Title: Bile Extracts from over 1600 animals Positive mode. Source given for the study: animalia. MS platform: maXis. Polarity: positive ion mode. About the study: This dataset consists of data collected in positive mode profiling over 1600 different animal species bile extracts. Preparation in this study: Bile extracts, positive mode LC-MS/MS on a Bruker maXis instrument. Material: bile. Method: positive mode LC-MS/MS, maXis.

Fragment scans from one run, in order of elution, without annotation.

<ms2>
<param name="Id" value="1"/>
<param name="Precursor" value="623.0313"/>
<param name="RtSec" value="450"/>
<mz>204.9719 290.9290 331.9527 333.9448 351.9588 353.9586 393.9699 413.9811 415.9663 455.9813 457.9905 475.9315 475.9950 477.9907 540.0078 540.9990 558.0156 623.0287</mz>
<intensity>613 632 1253 667 1201 559 2047 1270 1220 1550 952 596 2195 3535 9394 982 3077 9999</intensity>
</ms2>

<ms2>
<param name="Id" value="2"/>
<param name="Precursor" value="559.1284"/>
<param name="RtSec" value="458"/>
<mz>225.0413 286.0045 287.0138 299.0502 301.0576 357.0457 357.0700 559.1270</mz>
<intensity>105 69 85 63 106 78 57 9999</intensity>
</ms2>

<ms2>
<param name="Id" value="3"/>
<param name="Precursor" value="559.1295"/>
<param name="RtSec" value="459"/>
<mz>223.0589 224.0646 225.0471 226.0465 227.0413 285.0117 287.0044 299.0587 300.0627 301.0594 302.0597 303.0212 355.0759 356.0686 357.0667 358.0670 359.0645 559.1288</mz>
<intensity>101 105 307 142 216 78 121 237 170 328 81 90 79 112 308 167 65 9999</intensity>
</ms2>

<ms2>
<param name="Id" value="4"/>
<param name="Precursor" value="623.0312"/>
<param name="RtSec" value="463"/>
<mz>217.0327 269.9411 289.9436 311.9413 331.9483 349.9592 351.9597 353.9570 393.9691 413.9674 415.9724 455.9774 475.9870 477.9948 540.0048 541.0153 558.0108 623.0355</mz>
<intensity>696 725 911 664 1613 635 958 655 1671 1572 1825 2064 1292 3779 9999 1377 2896 8516</intensity>
</ms2>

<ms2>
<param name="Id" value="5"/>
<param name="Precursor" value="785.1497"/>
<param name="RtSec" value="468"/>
<mz>184.0714 185.0752 226.9532 381.2935 446.9036 785.1529</mz>
<intensity>9999 644 428 365 254 1504</intensity>
</ms2>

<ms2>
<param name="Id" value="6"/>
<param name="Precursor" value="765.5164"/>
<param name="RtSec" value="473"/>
<mz>146.9406 146.9775 184.0733 226.9498 492.4736 514.3380 514.4579 515.4660 516.4578 638.4540 639.2946 639.4567 640.4547 697.5246 698.5289 699.5389</mz>
<intensity>272 2524 1119 205 276 252 8402 2473 640 9999 272 2876 1195 5546 2272 638</intensity>
</ms2>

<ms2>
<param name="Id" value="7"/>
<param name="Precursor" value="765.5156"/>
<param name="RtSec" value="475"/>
<mz>146.9789 184.0743 200.9540 474.4696 492.4809 493.4846 514.4596 515.4653 516.4561 638.4513 639.3307 639.4569 640.4591 697.3941 697.5283 698.4140 698.5304 699.5213</mz>
<intensity>2822 1194 269 252 326 273 9325 3271 818 9999 205 4682 1481 375 7236 388 3022 837</intensity>
</ms2>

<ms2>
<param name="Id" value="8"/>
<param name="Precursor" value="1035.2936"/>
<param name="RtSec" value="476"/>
<mz>184.0716 514.4490 638.4505 639.4566 697.3811 697.5242 698.5273 699.5344</mz>
<intensity>681 230 1949 709 556 9999 4357 1017</intensity>
</ms2>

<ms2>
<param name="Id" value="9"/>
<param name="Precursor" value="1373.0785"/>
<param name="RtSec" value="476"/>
<mz>184.0716 198.0867 514.4630 638.4526 639.4465 697.3574 697.5220 698.4029 698.5314 699.5316 1373.0609</mz>
<intensity>581 314 207 1359 687 507 9999 287 3750 1054 862</intensity>
</ms2>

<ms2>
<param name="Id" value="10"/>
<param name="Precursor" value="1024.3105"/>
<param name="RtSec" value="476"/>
<mz>140.0715 184.0726 185.0764 638.4517 639.4489 675.3932 675.5421 676.5528 677.5265 697.5250 698.5264 699.5213</mz>
<intensity>210 9999 942 1116 343 287 3225 1150 237 5561 2052 389</intensity>
</ms2>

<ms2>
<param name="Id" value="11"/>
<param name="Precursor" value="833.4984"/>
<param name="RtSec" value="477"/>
<mz>146.9816 184.0727 185.0731 226.9467 493.4763 514.2483 514.3163 514.4574 515.4648 516.4678 638.3631 638.4481 639.4471 640.4611 654.6205 697.3848 697.5234 698.5255</mz>
<intensity>1533 7294 643 557 445 354 328 8525 3247 604 855 9999 3405 1122 363 393 8324 3510</intensity>
</ms2>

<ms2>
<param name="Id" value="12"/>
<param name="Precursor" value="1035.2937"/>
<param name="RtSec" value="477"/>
<mz>184.0738 198.0919 514.4641 638.4517 639.4510 675.5368 697.3431 697.5258 698.3890 698.5257 699.5303 700.5106</mz>
<intensity>603 259 460 1921 792 228 220 9999 298 3672 911 288</intensity>
</ms2>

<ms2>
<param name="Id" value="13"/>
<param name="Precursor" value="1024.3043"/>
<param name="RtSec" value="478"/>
<mz>184.0721 185.0723 186.0813 198.0813 638.3542 638.4132 638.4484 639.4438 675.5424 676.5467 677.5419 697.5252 698.4521 698.5294 699.5369</mz>
<intensity>9999 751 264 230 260 512 1241 389 2148 721 221 4792 209 1742 738</intensity>
</ms2>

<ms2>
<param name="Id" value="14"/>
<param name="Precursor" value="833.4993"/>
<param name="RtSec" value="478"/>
<mz>146.9791 184.0724 514.3457 514.4597 515.4638 516.4702 638.3891 638.4449 639.4525 640.4501 641.4375 652.6072 697.3789 697.4180 697.5227 698.4384 698.5292 699.5208</mz>
<intensity>1595 7953 707 9999 3308 395 1850 8031 3593 1031 468 390 355 819 8246 633 2505 759</intensity>
</ms2>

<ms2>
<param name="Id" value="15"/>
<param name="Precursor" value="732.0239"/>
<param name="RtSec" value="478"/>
<mz>146.9790 184.0155 184.0718 185.0752 226.9462 514.4490 515.3588 515.4592 546.4673 638.4445 639.4525 640.4461 697.5237 698.4457 698.5255 699.4688 699.5313 729.5534</mz>
<intensity>751 406 9999 1247 482 1975 374 542 332 2898 783 626 4306 612 2062 437 549 692</intensity>
</ms2>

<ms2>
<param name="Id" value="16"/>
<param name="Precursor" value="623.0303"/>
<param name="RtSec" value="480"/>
<mz>289.9453 291.9355 311.9503 331.9539 351.9579 353.9555 393.9744 413.9783 415.9630 455.9835 457.9823 475.9969 477.9879 478.9699 540.0091 541.0099 558.0187 623.0332</mz>
<intensity>1488 925 908 1915 1363 1276 3342 1204 1522 2280 1239 2471 4943 908 9999 1964 3886 7848</intensity>
</ms2>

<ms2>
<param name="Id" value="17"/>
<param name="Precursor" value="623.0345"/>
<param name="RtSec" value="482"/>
<mz>287.9472 331.9594 351.9591 391.9704 393.9736 395.9684 413.9728 415.9740 455.9886 457.9857 475.9949 477.9866 539.9145 540.0021 541.0049 558.0193 621.0958 623.0371</mz>
<intensity>804 1104 1057 750 3723 1000 1314 1344 1648 1076 2672 3894 1032 9699 1228 3887 1083 9999</intensity>
</ms2>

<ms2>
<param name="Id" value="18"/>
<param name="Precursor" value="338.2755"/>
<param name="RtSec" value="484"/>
<mz>124.9984 184.0717 185.0748 228.2317 264.2654 265.2689 266.2799</mz>
<intensity>528 9999 615 328 5507 1221 250</intensity>
</ms2>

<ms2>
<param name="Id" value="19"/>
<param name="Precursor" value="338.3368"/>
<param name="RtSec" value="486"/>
<mz>124.9984 184.0071 184.0719 185.0759 228.2341 264.2081 264.2642 265.2743 266.2744</mz>
<intensity>1393 259 9999 457 282 482 4077 524 280</intensity>
</ms2>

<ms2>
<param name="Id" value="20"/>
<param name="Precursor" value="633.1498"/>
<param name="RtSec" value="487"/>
<mz>223.0663 225.0493 355.0717 357.0672 358.0725 633.1478</mz>
<intensity>84 51 56 105 61 9999</intensity>
</ms2>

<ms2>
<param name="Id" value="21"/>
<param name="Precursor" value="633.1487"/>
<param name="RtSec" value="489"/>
<mz>223.0632 224.0619 225.0468 285.0100 287.0038 299.0557 301.0558 355.0697 356.0695 357.0641 358.0703 633.1479</mz>
<intensity>68 54 62 63 69 83 80 70 86 177 64 9999</intensity>
</ms2>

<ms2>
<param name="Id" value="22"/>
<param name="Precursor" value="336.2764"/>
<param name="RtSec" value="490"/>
<mz>124.9946 135.1168 184.0719 185.0748 228.2362 264.2666 265.2690 266.2751 278.2798</mz>
<intensity>577 259 9999 481 281 5478 1126 211 304</intensity>
</ms2>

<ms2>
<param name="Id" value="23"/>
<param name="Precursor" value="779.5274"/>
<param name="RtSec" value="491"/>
<mz>146.9813 184.0773 393.2986 506.4961 528.3586 528.4745 529.4786 530.4898 652.3594 652.4670 653.3640 653.4708 654.4816 711.4309 711.5414 712.4301 712.5323 713.5535</mz>
<intensity>2990 951 824 572 474 9071 2878 629 876 9999 509 3938 856 691 6137 449 1944 769</intensity>
</ms2>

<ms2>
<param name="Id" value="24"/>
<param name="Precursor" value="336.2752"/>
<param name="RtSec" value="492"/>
<mz>98.9787 124.9983 184.0725 185.0757 228.2315 242.2449 264.2679 265.2726 266.2755 278.2910</mz>
<intensity>239 748 9999 757 211 263 5063 1277 254 434</intensity>
</ms2>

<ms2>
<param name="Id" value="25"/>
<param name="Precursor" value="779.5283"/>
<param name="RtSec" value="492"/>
<mz>146.9800 164.9919 184.0705 393.2860 413.2671 506.4860 528.3544 528.4741 529.4704 530.4687 652.3493 652.4662 653.4691 654.4693 711.5372 712.4970 712.5473 713.5537</mz>
<intensity>2251 345 961 482 469 528 345 9091 3239 451 854 9999 3601 744 6469 1001 3000 749</intensity>
</ms2>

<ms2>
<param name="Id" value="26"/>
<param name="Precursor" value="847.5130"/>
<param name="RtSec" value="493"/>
<mz>146.9793 184.0722 186.0780 528.3500 528.3963 528.4772 529.4740 530.4578 652.3112 652.3885 652.4669 653.4700 654.4803 711.4445 711.5399 712.4683 712.5435 713.5277</mz>
<intensity>1511 4738 421 561 756 8446 1891 498 860 1534 9999 4028 584 1045 8764 679 3484 977</intensity>
</ms2>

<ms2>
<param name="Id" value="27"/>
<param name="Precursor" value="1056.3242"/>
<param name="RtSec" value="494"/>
<mz>184.0729 529.4800 652.3298 652.4768 653.3905 653.4745 689.4984 689.5765 697.5153 711.5344 712.4269 712.5488 713.5441 714.5699 735.5563 780.5062 824.4932 1053.1399</mz>
<intensity>2170 423 260 1681 293 783 281 269 768 9999 323 5488 1789 357 354 290 338 387</intensity>
</ms2>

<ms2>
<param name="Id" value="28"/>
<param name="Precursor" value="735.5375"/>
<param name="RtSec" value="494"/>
<mz>146.9803 184.0771 185.0719 226.9487 528.4691 529.4772 552.3615 552.4716 553.4683 554.4998 652.4592 653.4638 676.4619 677.4623 677.4877 697.5270 711.5634 735.5392</mz>
<intensity>3733 4523 951 978 971 984 905 9999 3645 865 1348 793 3845 1090 1321 819 1123 2337</intensity>
</ms2>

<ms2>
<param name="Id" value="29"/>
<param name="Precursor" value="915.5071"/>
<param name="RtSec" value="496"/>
<mz>146.9783 360.3207 528.3730 528.4758 529.4143 529.4613 538.8125 579.3271 652.3997 652.4630 653.4437 653.4769 711.3632 711.5420 712.4479 712.5380 713.5538 782.5584</mz>
<intensity>631 545 663 2898 674 1080 471 465 732 5825 1689 2075 556 9999 481 4685 957 524</intensity>
</ms2>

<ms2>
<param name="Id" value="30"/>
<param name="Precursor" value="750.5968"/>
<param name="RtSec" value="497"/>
<mz>95.0860 171.0079 184.0735 301.1387 302.1431 310.9436 411.2517 413.1366 413.1745 413.2622 414.1833 414.2613 415.2693 528.4461 528.4793 652.4529 653.4720 697.5643</mz>
<intensity>304 270 1116 341 296 307 276 382 453 9999 413 2871 373 388 494 336 345 267</intensity>
</ms2>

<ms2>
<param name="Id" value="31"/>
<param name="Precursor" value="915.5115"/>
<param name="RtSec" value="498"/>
<mz>146.9821 184.0711 310.9220 472.9047 528.4597 529.4724 558.9130 638.4608 652.3997 652.4638 653.4652 654.4844 711.5337 712.4395 712.5413 713.5134 713.5555 779.5048</mz>
<intensity>453 798 480 507 3283 1429 448 518 1343 4941 3322 852 9999 529 4184 555 599 442</intensity>
</ms2>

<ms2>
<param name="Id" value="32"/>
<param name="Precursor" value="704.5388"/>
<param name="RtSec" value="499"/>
<mz>146.9815 184.0718 185.0736 186.0711 226.9496 365.1247 365.1434 514.4684 528.4736 529.4852 638.4274 640.4611 652.4209 652.4667 653.4576 697.5197 699.5350 701.5549</mz>
<intensity>240 9999 825 364 558 294 309 379 1027 300 385 316 409 1205 476 508 312 294</intensity>
</ms2>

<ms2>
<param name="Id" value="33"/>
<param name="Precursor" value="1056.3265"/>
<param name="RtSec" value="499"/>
<mz>184.0707 226.9533 437.1910 652.4604 653.4286 653.4783 654.4597 689.5221 697.5228 699.5457 711.4166 711.5328 712.4112 712.5383 713.5319 714.5545 718.8464 1053.1272</mz>
<intensity>2160 527 540 2046 622 1131 641 584 1118 1099 1518 9999 680 4492 2192 667 502 534</intensity>
</ms2>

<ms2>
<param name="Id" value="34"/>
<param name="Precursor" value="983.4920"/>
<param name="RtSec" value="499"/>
<mz>146.9801 226.9515 360.3080 360.3319 528.4720 529.4462 643.9800 644.0136 652.4675 653.4679 697.5422 699.5493 711.4338 711.5419 712.3950 712.4391 712.5416 713.5466</mz>
<intensity>796 803 756 749 2661 695 898 987 5185 2444 857 728 1743 9999 721 721 2885 1232</intensity>
</ms2>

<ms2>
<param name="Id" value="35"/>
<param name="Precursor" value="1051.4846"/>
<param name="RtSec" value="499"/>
<mz>146.9728 184.0768 226.9496 528.3814 528.4719 529.4272 652.4568 653.3987 653.4587 697.4904 697.5305 698.5364 711.5393 712.4438 712.5369 713.5256 713.5654 735.5433</mz>
<intensity>592 876 586 859 3398 603 4772 621 1850 1102 812 673 9999 1212 5195 1003 1218 713</intensity>
</ms2>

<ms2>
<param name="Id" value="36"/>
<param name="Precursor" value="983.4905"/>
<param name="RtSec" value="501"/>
<mz>226.9547 300.8981 360.3243 528.4824 529.4678 638.4405 644.0051 652.3785 652.4652 653.3693 653.4697 654.4791 697.5261 711.5415 712.4324 712.4670 712.5497 713.5444</mz>
<intensity>532 486 1590 2727 887 651 782 663 4126 618 2346 630 768 9999 499 637 3974 1872</intensity>
</ms2>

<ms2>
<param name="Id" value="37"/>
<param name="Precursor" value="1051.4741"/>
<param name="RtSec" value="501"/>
<mz>158.9693 184.0692 226.9423 514.4603 528.4764 529.4790 652.4615 653.4881 697.4861 697.5312 698.5406 699.5596 711.3950 711.5400 712.5457 713.4856 713.5595 778.8430</mz>
<intensity>559 1789 833 583 1300 635 4604 1194 623 1363 956 740 606 9999 6225 618 1678 652</intensity>
</ms2>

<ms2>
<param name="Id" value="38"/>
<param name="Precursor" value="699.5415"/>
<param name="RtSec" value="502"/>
<mz>146.9811 184.0718 185.0781 226.9488 360.3215 361.3242 514.4564 515.4662 516.4698 517.4834 528.4708 638.4493 639.4566 640.4615 641.4743 652.4596 697.5274 699.5424</mz>
<intensity>2995 9999 467 558 5737 1782 3894 1360 1258 696 1131 2276 939 1162 461 828 665 562</intensity>
</ms2>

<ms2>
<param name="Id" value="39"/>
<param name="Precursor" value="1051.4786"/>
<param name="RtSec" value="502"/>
<mz>184.0717 226.9497 528.4655 638.4576 640.4722 652.4627 653.4005 653.4831 654.4888 697.5042 699.5399 711.4670 711.5322 712.3562 712.3900 712.5357 713.5334 779.5413</mz>
<intensity>1931 785 2622 750 833 3562 1152 2020 620 1087 880 3259 9999 549 567 3491 1193 862</intensity>
</ms2>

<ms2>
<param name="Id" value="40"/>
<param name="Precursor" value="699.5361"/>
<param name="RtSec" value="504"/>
<mz>146.9795 184.0716 226.9457 264.2662 360.3202 361.3241 514.4572 515.4510 516.4715 517.4723 528.4583 638.4517 639.3856 639.4493 640.4598 652.4653 697.5237 699.5443</mz>
<intensity>4035 9999 440 836 2671 566 4790 1555 1706 839 881 2185 451 1155 1689 453 782 442</intensity>
</ms2>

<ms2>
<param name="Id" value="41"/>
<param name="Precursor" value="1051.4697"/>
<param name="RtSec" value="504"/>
<mz>184.0726 200.9493 226.9518 465.2336 514.4437 528.4302 528.4830 529.4862 638.4525 652.4565 653.4581 697.5182 699.5442 711.3611 711.4330 711.5436 712.5421 713.5473</mz>
<intensity>767 581 997 499 438 904 1266 641 581 2990 1343 734 740 548 1304 9999 4104 1409</intensity>
</ms2>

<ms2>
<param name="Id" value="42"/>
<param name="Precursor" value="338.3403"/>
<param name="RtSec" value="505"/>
<mz>95.0842 96.0871 97.1004 100.0737 109.0962 111.0758 114.0822 121.0962 124.9967 125.0932 128.1067 134.9995 184.0731 185.0713 251.2365 264.2629 265.2652 338.3411</mz>
<intensity>1184 564 1709 1157 1039 726 832 1167 1312 715 1218 665 9999 1184 665 4643 1201 1006</intensity>
</ms2>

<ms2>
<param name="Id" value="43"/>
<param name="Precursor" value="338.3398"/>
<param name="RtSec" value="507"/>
<mz>95.0709 97.1001 107.0829 109.0976 114.0899 124.9962 135.1151 149.1299 184.0730 185.0728 228.2378 264.2467 264.2744 265.2619 265.2836 303.3021 321.3210 338.3432</mz>
<intensity>476 720 571 1017 665 1141 1379 660 9999 1494 556 1692 2213 799 913 521 571 496</intensity>
</ms2>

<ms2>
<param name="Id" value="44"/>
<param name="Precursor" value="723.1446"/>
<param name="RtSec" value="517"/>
<mz>146.9800 184.0724 184.8873 200.9455 270.9875 319.0926 320.8737 520.5023 541.4703 542.4056 542.4476 542.4952 543.5020 603.5301 664.4677 666.4244 666.4847 667.4796</mz>
<intensity>5068 9999 630 756 1095 717 693 945 615 1592 3664 6689 1852 669 764 2064 7563 2467</intensity>
</ms2>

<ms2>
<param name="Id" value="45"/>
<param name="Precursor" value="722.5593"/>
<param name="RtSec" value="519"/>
<mz>135.0060 146.9791 158.9682 184.0697 185.0742 200.9490 216.9247 226.9480 242.9293 244.9861 336.9330 380.9470 542.4918 543.4913 666.3896 666.4816 667.4838 722.5566</mz>
<intensity>848 3361 848 5854 897 1537 1570 873 737 1153 865 848 9999 4292 1481 6884 1930 6767</intensity>
</ms2>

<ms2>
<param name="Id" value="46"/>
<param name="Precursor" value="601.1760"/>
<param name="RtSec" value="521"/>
<mz>107.9670 134.9953 158.9622 167.0598 190.9252 200.9509 226.9476 284.2714 299.0666 300.0566 326.8995 340.3519 357.0306 570.4298 571.4098 601.1740</mz>
<intensity>154 238 300 159 163 1081 432 137 274 132 148 139 123 152 159 9999</intensity>
</ms2>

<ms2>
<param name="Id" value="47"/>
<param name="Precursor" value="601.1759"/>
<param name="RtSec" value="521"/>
<mz>134.9946 190.9208 200.9166 200.9520 202.9587 226.9527 268.9483 283.2646 300.0552 302.8990 570.4174 599.4459 601.1769</mz>
<intensity>191 303 248 1470 147 344 165 143 220 155 155 167 9999</intensity>
</ms2>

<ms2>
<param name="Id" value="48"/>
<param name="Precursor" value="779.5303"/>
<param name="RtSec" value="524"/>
<mz>146.9804 164.9204 184.0675 200.9515 226.9494 232.9081 300.8933 378.9111 528.4199 528.4724 529.4865 652.4658 653.4550 654.4717 654.5090 711.5466 712.5279 713.5515</mz>
<intensity>2761 1305 1703 5273 2413 2558 1203 1218 949 5327 2463 9999 2108 1196 840 5776 993 2253</intensity>
</ms2>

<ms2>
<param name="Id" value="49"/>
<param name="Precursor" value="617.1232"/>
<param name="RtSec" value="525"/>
<mz>158.9645 161.0617 175.9532 216.9171 340.3484 378.8973 485.3105 540.0035 617.1165</mz>
<intensity>723 310 306 485 289 399 433 353 9999</intensity>
</ms2>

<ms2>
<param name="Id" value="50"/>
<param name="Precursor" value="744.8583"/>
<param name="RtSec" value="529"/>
<mz>158.9635 184.0778 184.8899 200.9513 218.9119 226.9495 243.9384 268.9490 296.2504 336.8719 336.9289 361.0863 404.8670 404.9156 406.3264 528.4700 572.8934</mz>
<intensity>2344 978 1036 9999 880 2820 551 576 584 781 1833 757 707 748 658 1209 608</intensity>
</ms2>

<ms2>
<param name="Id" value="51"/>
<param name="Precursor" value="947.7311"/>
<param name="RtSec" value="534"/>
<mz>158.9579 200.9436 206.8964 226.9505 242.9451 262.8672 305.9779 336.9244 352.8915 394.8775 404.9118 485.3584 486.3631 487.3653 608.8934 655.4809 711.5366 725.4968</mz>
<intensity>643 1084 367 1993 516 332 547 1338 415 367 547 9999 4028 573 363 345 472 402</intensity>
</ms2>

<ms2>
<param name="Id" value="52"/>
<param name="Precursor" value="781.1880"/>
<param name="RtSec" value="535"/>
<mz>355.0708 652.4721 781.1893</mz>
<intensity>52 62 9999</intensity>
</ms2>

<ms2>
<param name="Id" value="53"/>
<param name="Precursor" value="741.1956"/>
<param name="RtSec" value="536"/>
<mz>149.0431 167.0547 225.0419 239.0938 240.0944 281.0506 285.0086 299.0607 300.0609 301.0595 341.0161 344.9755 355.0659 359.0273 360.0267 361.0237 415.0363 416.0383</mz>
<intensity>951 4899 2524 3728 903 1084 973 9999 2827 1388 891 1632 1249 5712 1376 843 1666 856</intensity>
</ms2>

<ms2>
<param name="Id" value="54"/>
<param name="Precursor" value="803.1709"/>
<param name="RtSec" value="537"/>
<mz>136.9966 184.0744 211.0159 226.9511 285.0320 359.0552 360.0537 361.0560 467.1017 468.1014 469.1003 541.0083 541.1216 542.1227 543.1223 544.1221 615.1323 616.1381</mz>
<intensity>792 412 567 620 1682 5414 1778 874 7314 3056 2199 489 9999 4931 3098 723 780 603</intensity>
</ms2>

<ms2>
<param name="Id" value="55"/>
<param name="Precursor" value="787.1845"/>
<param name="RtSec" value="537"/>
<mz>783.1877 784.1878 785.1877 787.1847</mz>
<intensity>7797 9999 7494 1265</intensity>
</ms2>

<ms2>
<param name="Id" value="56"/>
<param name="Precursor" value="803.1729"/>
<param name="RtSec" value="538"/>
<mz>136.9967 200.9500 226.9482 270.9823 285.0385 358.9745 359.0157 359.0520 360.0428 360.0731 361.0548 467.0948 468.1046 469.0993 541.1235 542.1248 543.0745 543.1191</mz>
<intensity>915 2756 4431 847 1982 884 2424 8925 1872 1289 1062 8324 3977 1755 9999 4592 1362 3874</intensity>
</ms2>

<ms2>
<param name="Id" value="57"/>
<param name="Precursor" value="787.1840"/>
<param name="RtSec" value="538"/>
<mz>174.9521 184.0726 200.9442 226.9486 378.9149 782.9774 783.1896 784.1900 785.0014 785.1879 787.1933</mz>
<intensity>270 788 227 238 281 299 7197 9999 341 7865 998</intensity>
</ms2>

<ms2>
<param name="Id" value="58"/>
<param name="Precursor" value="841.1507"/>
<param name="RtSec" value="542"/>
<mz>135.0023 158.9573 184.0734 200.9525 218.9192 226.9512 294.9415 300.9068 310.9111 362.9249 368.8846 378.9106 430.9145 572.8584 712.5568 781.1943 783.1945 784.1989</mz>
<intensity>793 2169 2096 3125 581 9999 648 855 699 2397 710 878 1157 793 699 793 637 593</intensity>
</ms2>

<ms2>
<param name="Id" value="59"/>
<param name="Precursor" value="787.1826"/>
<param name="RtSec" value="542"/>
<mz>135.0040 158.9669 174.9542 184.0711 200.9534 226.9486 242.9478 244.9762 270.9770 310.9258 319.1020 336.9196 378.9130 783.1927 784.1891 785.0515 785.1858 787.1788</mz>
<intensity>461 668 464 3654 1076 1826 787 1310 572 1241 457 444 615 6835 9999 678 7187 1175</intensity>
</ms2>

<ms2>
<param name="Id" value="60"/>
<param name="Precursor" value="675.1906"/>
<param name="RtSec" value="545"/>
<mz>134.9987 158.9566 174.9570 184.0712 200.9498 201.9471 216.9198 226.9493 232.9022 285.0092 299.0587 301.0476 336.9324 337.0855 357.0659 359.0205 375.0773 675.1946</mz>
<intensity>158 179 99 1704 2076 107 230 162 163 126 127 136 383 122 110 91 105 9999</intensity>
</ms2>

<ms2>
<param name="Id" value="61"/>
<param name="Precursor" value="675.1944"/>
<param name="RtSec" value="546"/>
<mz>124.9944 134.9984 146.9749 158.9659 184.0715 185.0769 200.9500 226.9516 268.9150 336.9297 345.0903 355.0678 402.8833 402.9691 404.9068 516.9279 547.4883 675.1943</mz>
<intensity>125 149 195 179 2118 158 2578 532 107 427 106 159 128 111 111 169 145 9999</intensity>
</ms2>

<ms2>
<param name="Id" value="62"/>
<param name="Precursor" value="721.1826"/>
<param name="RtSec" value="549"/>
<mz>147.1190 158.9640 174.9548 175.9496 184.0675 200.9533 216.9256 226.9506 237.0748 242.9418 244.9790 270.9764 310.9307 378.9010 542.4785 543.4911 666.4959 721.1824</mz>
<intensity>266 383 676 261 352 784 257 1225 257 478 424 338 469 234 829 266 565 9999</intensity>
</ms2>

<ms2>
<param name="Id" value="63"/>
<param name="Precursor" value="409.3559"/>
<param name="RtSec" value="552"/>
<mz>135.0006 142.9862 159.0892 171.0914 185.1087 407.2299 409.3551</mz>
<intensity>501 483 458 1882 532 477 9999</intensity>
</ms2>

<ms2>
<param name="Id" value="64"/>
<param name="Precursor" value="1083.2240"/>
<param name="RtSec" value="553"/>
<mz>226.9518 232.9078 647.2490 725.5609 1080.9104 1080.9922 1081.0660 1081.2279 1083.2262</mz>
<intensity>389 227 222 282 323 238 986 9999 8315</intensity>
</ms2>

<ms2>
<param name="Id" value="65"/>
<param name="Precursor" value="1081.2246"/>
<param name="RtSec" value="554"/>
<mz>158.9627 200.9534 216.9199 225.0529 226.9487 336.9297 404.0025 414.9864 420.8491 472.9099 666.4805 725.5482 1081.2299</mz>
<intensity>438 688 422 314 792 426 298 302 398 519 362 342 9999</intensity>
</ms2>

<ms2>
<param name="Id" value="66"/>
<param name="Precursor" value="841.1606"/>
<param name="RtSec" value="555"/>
<mz>158.9579 164.9182 226.9506 227.0442 232.9060 244.9845 290.8604 294.9311 300.8953 324.9393 336.9322 354.9093 362.9290 368.8857 430.9124 652.4709 667.5055 675.1339</mz>
<intensity>1188 656 9999 492 1404 610 728 1043 1056 604 577 512 1339 833 2585 505 512 505</intensity>
</ms2>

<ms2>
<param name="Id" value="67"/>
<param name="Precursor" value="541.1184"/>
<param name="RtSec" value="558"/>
<mz>135.0006 167.0529 200.9516 299.0670 300.0619 301.0582 346.9650 541.1170</mz>
<intensity>100 73 333 86 93 113 57 9999</intensity>
</ms2>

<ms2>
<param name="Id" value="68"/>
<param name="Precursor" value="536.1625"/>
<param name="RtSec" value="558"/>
<mz>149.0446 167.0543 168.0563 223.0645 225.0439 239.0928 240.0932 281.0508 283.0269 299.0577 300.0557 301.0600 344.9748 345.9761 346.9706 359.0226 415.0319 416.0380</mz>
<intensity>853 5634 775 617 1262 1420 301 1177 441 9999 1902 1126 2297 433 389 895 948 812</intensity>
</ms2>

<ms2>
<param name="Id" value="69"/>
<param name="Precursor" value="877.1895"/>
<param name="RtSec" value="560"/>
<mz>211.0196 285.0372 359.0498 360.0533 361.0532 433.0712 434.0722 435.0739 467.0971 468.0961 469.1006 541.1180 542.1184 543.1171 544.1141 615.1438 616.1411 617.1360</mz>
<intensity>636 508 3037 929 513 2529 1080 734 3791 1003 934 9999 5073 2968 937 950 906 487</intensity>
</ms2>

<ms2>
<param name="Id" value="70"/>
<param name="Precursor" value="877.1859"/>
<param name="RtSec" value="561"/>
<mz>200.9510 211.0173 216.9196 226.9529 336.9272 359.0512 360.0518 433.0703 434.0714 467.0989 468.0974 469.1037 541.1191 542.1181 543.1132 544.1252 615.1337 616.1309</mz>
<intensity>1008 798 628 1226 808 3962 814 2905 1274 3840 1614 975 9999 3945 2839 1452 1741 701</intensity>
</ms2>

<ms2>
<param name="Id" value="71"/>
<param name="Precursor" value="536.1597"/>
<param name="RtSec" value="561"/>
<mz>147.0614 167.0554 168.0507 169.0549 225.0443 239.0878 240.0791 264.2685 281.0480 283.0260 299.0593 300.0546 301.0532 344.9727 345.9621 346.9732 359.0066 415.0172</mz>
<intensity>584 5790 916 560 707 1277 550 560 1072 821 9999 1775 1609 2182 1400 783 959 655</intensity>
</ms2>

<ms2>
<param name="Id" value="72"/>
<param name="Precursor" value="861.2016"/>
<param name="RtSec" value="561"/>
<mz>725.5461 857.2034 857.9957 858.2031 859.2009 861.2032</mz>
<intensity>402 7021 334 9999 7094 1387</intensity>
</ms2>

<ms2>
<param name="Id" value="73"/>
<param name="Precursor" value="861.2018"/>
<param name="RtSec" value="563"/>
<mz>158.9618 200.9503 216.9181 226.9526 542.4889 666.4891 667.4748 725.5653 857.0583 857.2043 857.9543 858.2065 859.0472 859.2081 861.1995</mz>
<intensity>387 389 462 1011 271 370 243 308 338 6987 241 9999 472 7021 1443</intensity>
</ms2>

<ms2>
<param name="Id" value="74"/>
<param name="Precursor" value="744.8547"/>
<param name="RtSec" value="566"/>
<mz>134.9968 158.9671 200.9502 202.9532 216.9185 218.9158 226.9478 227.9480 268.9457 270.9384 270.9740 293.0668 336.8805 336.9284 337.9221 404.9104 413.0920 472.9203</mz>
<intensity>1038 882 9999 671 1363 819 2345 657 812 784 2401 657 685 3156 614 981 657 770</intensity>
</ms2>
